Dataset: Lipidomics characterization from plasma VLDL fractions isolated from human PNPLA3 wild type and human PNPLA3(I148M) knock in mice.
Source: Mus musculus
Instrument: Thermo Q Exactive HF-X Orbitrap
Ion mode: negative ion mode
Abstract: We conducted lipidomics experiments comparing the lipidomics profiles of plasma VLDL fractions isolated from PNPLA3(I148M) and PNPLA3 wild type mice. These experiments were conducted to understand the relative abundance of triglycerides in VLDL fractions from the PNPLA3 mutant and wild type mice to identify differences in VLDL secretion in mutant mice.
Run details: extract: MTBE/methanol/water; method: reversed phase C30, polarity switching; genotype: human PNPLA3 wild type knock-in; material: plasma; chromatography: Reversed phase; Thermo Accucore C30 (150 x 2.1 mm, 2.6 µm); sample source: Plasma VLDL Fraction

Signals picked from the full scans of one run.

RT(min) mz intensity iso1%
12.38 590.8327 2.0e5 -
12.38 508.8697 1.9e5 -
12.38 574.8200 1.9e5 -
12.38 521.9162 1.4e5 -
12.38 474.9078 1.4e5 -
12.38 555.4987 1.3e5 -
12.38 499.4364 1.3e5 -
12.38 208.0726 1.3e5 -
12.38 944.5100 1.2e5 -
12.38 485.1622 8.9e4 -
12.38 383.3532 7.4e4 -
12.38 432.9847 7.0e4 -
12.38 743.5931 6.2e4 -
12.38 562.8984 5.5e4 -
12.40 504.8756 1.9e5 -
12.40 688.9585 1.8e5 -
12.40 544.8280 8.7e4 -
12.40 237.0875 5.5e4 -
12.41 616.8704 8.3e4 -
12.41 783.5975 7.9e4 -
12.43 606.8493 2.2e5 -
12.43 536.9291 1.9e5 -
12.43 455.4116 1.1e5 -
12.43 243.0605 9.4e4 -
12.44 634.8812 7.4e4 -
12.46 656.8235 1.4e5 -
12.46 590.8984 8.0e4 -
12.47 540.9241 9.2e4 -
12.47 776.5465 7.9e4 -
12.47 638.8136 6.4e4 -
12.49 212.9107 2.0e5 -
12.49 273.0343 1.1e5 -
12.50 303.9141 2.0e5 -
12.50 299.9192 1.9e5 -
12.50 210.8840 1.8e5 -
12.50 222.8782 1.2e5 -
12.50 362.8764 1.0e5 -
12.50 838.9492 9.6e4 -
12.50 259.9361 7.9e4 -
12.50 285.9092 6.5e4 -
